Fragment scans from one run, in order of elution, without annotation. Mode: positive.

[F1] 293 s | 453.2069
High (40-100%): 109.099 127.110
Mid (10-40%): 122.024 128.114 156.074 209.076 267.118 267.166 285.182 451.230
Low (0-10%): 95.085 123.039 177.088 295.146

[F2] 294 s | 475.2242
High (40-100%): 185.093 249.107
Mid (10-40%): 95.049 109.101 127.109 173.091 199.107 220.968 221.114 223.108 250.111 337.175 347.073 351.187

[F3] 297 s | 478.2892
High (40-100%): 380.325
Mid (10-40%): 381.329 382.339 398.335 399.339 478.291
Low (0-10%): 184.070 249.105 383.338 400.356

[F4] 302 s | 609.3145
High (40-100%): 180.098
Mid (10-40%): 181.100 303.163 484.233
Low (0-10%): 123.040 124.073 182.077 197.075 287.134 301.149 304.166 317.144 329.148 607.305

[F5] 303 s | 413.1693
High (40-100%): 112.072 123.040 209.076
Mid (10-40%): 101.058 121.062 123.078 132.009 137.055 137.092 223.087 231.049 251.080 255.114 355.253

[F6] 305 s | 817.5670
High (40-100%): 355.256 373.267
Mid (10-40%): 353.241 356.260 371.252 374.270 389.259 407.271
Low (0-10%): 181.080 197.074 325.249 337.247 372.255 390.267

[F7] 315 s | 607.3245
High (40-100%): 166.090
Mid (10-40%): 148.078 168.106 273.166 291.176 299.144 452.228 480.224
Low (0-10%): 167.094 293.192 462.214 481.229 482.239 587.300

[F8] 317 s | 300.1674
High (40-100%): 141.074 169.069
Mid (10-40%): 131.053 187.080 197.065 215.076
Low (0-10%): 103.058 112.079 123.047 138.095 142.077 149.064 170.072 243.156

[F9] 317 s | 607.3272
High (40-100%): 166.090 180.107 301.161
Mid (10-40%): 148.079 168.106 273.166 287.146 291.177 293.193 299.149 302.167 303.178 305.159 480.228

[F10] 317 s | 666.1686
High (40-100%): 89.062 124.084 133.090 177.117
Mid (10-40%): 73.031 80.057 87.046 102.070 144.081 166.092 181.087 197.084 221.142 355.267

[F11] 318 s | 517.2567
High (40-100%): 185.101 199.116 237.132 245.124 351.204
Mid (10-40%): 159.084 173.101 197.100 223.118 249.130 309.156 333.194 379.200 397.211

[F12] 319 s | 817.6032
High (40-100%): 355.272 373.283
Mid (10-40%): 337.262 356.276 374.287
Low (0-10%): 245.161 247.176 357.278 375.289

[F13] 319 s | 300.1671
High (40-100%): 141.074 169.069 243.155
Mid (10-40%): 112.077 123.048 187.079 197.064 215.074 215.123 228.131
Low (0-10%): 107.089 131.053 148.080 170.074

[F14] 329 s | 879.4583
High (40-100%): 629.293 877.445 879.457
Mid (10-40%): 133.086 177.110 630.297 753.363
Low (0-10%): 89.060 102.068 123.040 166.087 631.304 754.364 756.383

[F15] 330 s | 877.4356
High (40-100%): 629.289 877.437
Mid (10-40%): 133.083 630.295 753.359
Low (0-10%): 181.083 195.097 255.116 459.213 469.148 631.299 638.368 755.370 875.405

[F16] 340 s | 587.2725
High (40-100%): 299.132 587.274
Mid (10-40%): 300.135
Low (0-10%): 123.039 197.073 209.072 255.144 301.143

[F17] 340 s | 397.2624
High (40-100%): 397.262
Mid (10-40%): 119.083 121.059 123.040 123.076 133.099 205.077 209.072 223.086 237.102
Low (0-10%): 137.056 139.073 171.118 181.080

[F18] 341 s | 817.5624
High (40-100%): 355.255 373.265
Mid (10-40%): 356.258 374.268
Low (0-10%): 337.245 357.261

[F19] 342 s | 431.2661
High (40-100%): 431.266
Mid (10-40%): 355.255
Low (0-10%): 107.084 109.099 147.115 159.112 199.143 213.161 356.258 357.260 393.203 411.211 412.215 429.221

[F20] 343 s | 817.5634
High (40-100%): 355.255 373.265
Mid (10-40%): 356.259 374.268
Low (0-10%): 337.245 357.263

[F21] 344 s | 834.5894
High (40-100%): 355.256 373.265 431.267
Mid (10-40%): 356.258 374.268 426.311
Low (0-10%): 337.243 375.275 391.278 427.190 427.315 432.271 449.277 817.563

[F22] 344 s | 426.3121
High (40-100%): 355.255
Mid (10-40%): 213.160 356.260 373.266
Low (0-10%): 123.038 159.113 161.127 171.111 199.145 241.191 245.149 247.166 319.234 357.258

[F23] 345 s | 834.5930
High (40-100%): 355.257 373.265 431.266
Mid (10-40%): 153.051 195.093 197.078 209.072 237.104 267.116 356.256 357.146 374.274 426.315 429.251

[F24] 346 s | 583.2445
High (40-100%): 297.117 299.132 583.246
Mid (10-40%): 123.040 123.078 181.081 193.080 209.073 298.122 301.148 355.252 462.110
Low (0-10%): 197.075 302.153

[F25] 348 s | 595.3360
High (40-100%): 180.098
Mid (10-40%): 181.101 303.164
Low (0-10%): 124.073 304.168 345.171 470.255

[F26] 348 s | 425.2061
High (40-100%): 355.256
Mid (10-40%): 123.038 159.113 213.161 237.102 356.256
Low (0-10%): 111.041 121.100 135.115 175.024 175.106 245.148 293.130 425.206

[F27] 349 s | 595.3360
High (40-100%): 180.098 303.164
Mid (10-40%): 181.101
Low (0-10%): 124.073 304.167 343.158 344.165 468.240

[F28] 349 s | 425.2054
High (40-100%): 123.040 355.256
Mid (10-40%): 123.077 137.053 137.091 139.072 177.082 181.081 195.096 197.076 213.159 237.104 277.140 356.259

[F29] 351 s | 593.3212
High (40-100%): 180.098 303.164
Mid (10-40%): 181.102 343.159
Low (0-10%): 124.073 304.167 344.166 468.240

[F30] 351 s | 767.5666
High (40-100%): 357.272
Mid (10-40%): 339.261 358.274
Low (0-10%): 121.100 123.038 149.128 179.103 181.081 195.135 201.159 215.174 243.206 321.251 359.281

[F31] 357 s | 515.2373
High (40-100%): 463.283 465.244
Mid (10-40%): 97.064 123.039 137.053 197.074 200.234 209.075 237.104 365.311 429.224 447.232 466.246 467.252

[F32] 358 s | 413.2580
High (40-100%): 413.257
Low (0-10%): 123.040 123.076 135.119 145.100 157.018 159.112 161.128 163.110 193.075 209.075 223.089 225.072 267.115

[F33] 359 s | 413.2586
High (40-100%): 413.258
Mid (10-40%): 107.085 123.078 159.116 209.072 255.116
Low (0-10%): 119.084 123.039 133.098 139.074 171.114 179.102 223.089 411.189

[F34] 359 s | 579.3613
High (40-100%): 579.361
Mid (10-40%): 343.123
Low (0-10%): 123.039 123.078 209.075 237.100 251.118 271.113 323.144 329.151 335.177 397.235 495.196 577.326

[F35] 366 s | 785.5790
High (40-100%): 357.273
Mid (10-40%): 339.263 358.276
Low (0-10%): 321.252 340.266 355.257 359.279 373.268 375.283

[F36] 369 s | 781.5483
High (40-100%): 309.253 355.257 373.268
Mid (10-40%): 310.256 337.249 356.260 357.272 374.271 391.278 392.280
Low (0-10%): 195.096 209.075 215.175 338.251

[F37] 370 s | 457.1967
High (40-100%): 230.244 413.260
Mid (10-40%): 231.248 414.260
Low (0-10%): 121.062 123.040 123.081 137.053 165.087 181.078 193.081 197.075 209.073 325.156

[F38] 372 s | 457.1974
High (40-100%): 230.244
Mid (10-40%): 123.040 123.078 137.056 165.048 181.080 195.098 209.075 231.247 413.260 414.261
Low (0-10%): 97.062 135.077 211.088

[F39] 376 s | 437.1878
High (40-100%): 437.187
Mid (10-40%): 133.101 371.202 435.260
Low (0-10%): 95.083 121.102 123.081 171.114 175.023 191.066 221.119 237.106 251.120 265.100

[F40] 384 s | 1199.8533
High (40-100%): 415.277
Mid (10-40%): 416.279 433.287
Low (0-10%): 123.079 357.272 417.280 434.292

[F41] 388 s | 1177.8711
High (40-100%): 357.275
Mid (10-40%): 358.278 375.285 785.583
Low (0-10%): 339.265 359.281 376.288 786.587

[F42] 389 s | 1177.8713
High (40-100%): 357.275
Mid (10-40%): 358.278 375.285 785.582
Low (0-10%): 339.265 359.281 376.289 786.587

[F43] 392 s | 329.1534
High (40-100%): 105.032 149.058
Mid (10-40%): 191.106 215.105 267.171 285.181
Low (0-10%): 121.100 165.090 173.057 187.073 197.092 211.108 225.127 243.135

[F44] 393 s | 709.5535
High (40-100%): 149.058 357.276
Mid (10-40%): 150.061 209.076 245.226 263.234 281.244 299.256 337.103 358.279
Low (0-10%): 123.040 123.079 195.096 393.180

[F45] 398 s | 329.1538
High (40-100%): 149.058
Mid (10-40%): 105.033 215.105 285.181
Low (0-10%): 81.072 95.084 97.064 119.086 123.042 123.077 183.061 225.126 243.138 267.170

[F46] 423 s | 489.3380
High (40-100%): 489.338
Mid (10-40%): 123.042
Low (0-10%): 97.064 123.080 125.058 127.076 137.056 139.007 139.075 165.089 169.084 181.084 209.077 487.333

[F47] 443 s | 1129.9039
High (40-100%): 359.296
Mid (10-40%): 341.285 360.299
Low (0-10%): 177.163 195.139 249.186 323.274 342.286

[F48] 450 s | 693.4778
High (40-100%): 693.477
Low (0-10%): 123.041 123.080 137.057 193.085 195.098 197.078 209.077 237.110 251.126 277.177 279.126 323.149 329.157

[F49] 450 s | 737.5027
High (40-100%): 737.504
Low (0-10%): 123.041 123.082 137.057 179.105 181.083 197.079 209.081 237.113 251.129 255.121 381.189 395.166 735.354

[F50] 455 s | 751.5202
High (40-100%): 751.521
Low (0-10%): 123.043 123.078 137.057 179.067 181.085 197.078 209.079 223.094 237.109 253.105 255.122 369.154 749.506

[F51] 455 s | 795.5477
High (40-100%): 795.546
Low (0-10%): 123.041 179.068 181.086 195.101 197.080 209.077 211.095 237.109 271.115 403.194 792.601 793.388 793.523

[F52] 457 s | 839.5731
High (40-100%): 839.573
Low (0-10%): 123.043 133.086 137.057 177.113 181.083 195.099 209.078 211.093 221.117 251.090 255.119 459.219 837.434

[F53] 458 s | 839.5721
High (40-100%): 839.573
Low (0-10%): 89.060 113.059 123.041 133.086 134.092 137.058 177.115 195.100 197.076 255.119 836.620 837.452

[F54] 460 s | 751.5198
High (40-100%): 751.519

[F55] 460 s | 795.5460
High (40-100%): 795.546
Low (0-10%): 123.042 133.087 209.079 255.121

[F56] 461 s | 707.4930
High (40-100%): 707.494

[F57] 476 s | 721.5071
High (40-100%): 721.508
Low (0-10%): 123.042 123.081 179.067 195.101 197.079 209.078 211.094 255.118 267.119 311.147 329.155 399.202 719.476

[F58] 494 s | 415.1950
High (40-100%): 413.323
Mid (10-40%): 95.086 97.065 113.060 123.042 123.079 137.058 139.076 181.083 207.101 209.078 223.097 255.119
Low (0-10%): 109.064

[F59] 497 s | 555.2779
High (40-100%): 123.042 123.080 137.057 181.084 195.100 209.081 223.093 237.110 251.126 255.120 297.128 311.145 325.165 553.305

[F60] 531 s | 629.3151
High (40-100%): 123.042 181.084 209.080 329.159
Mid (10-40%): 97.064 123.081 137.058 179.070 235.130 237.108 255.118 295.152 323.149 341.165

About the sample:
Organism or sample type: Homo sapiens
Mass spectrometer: maXis
Preparation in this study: Dry fecal swabs extracted with 90% ethanol, resuspended in 50% methanol; internal standards sulfonamides; C18 reverse-phase UHPLC, Bruker maXis Impact HD, positive ESI.
Material: feces (swab extract)
Method: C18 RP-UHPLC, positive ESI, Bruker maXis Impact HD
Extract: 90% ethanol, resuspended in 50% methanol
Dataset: feeding study
MassIVE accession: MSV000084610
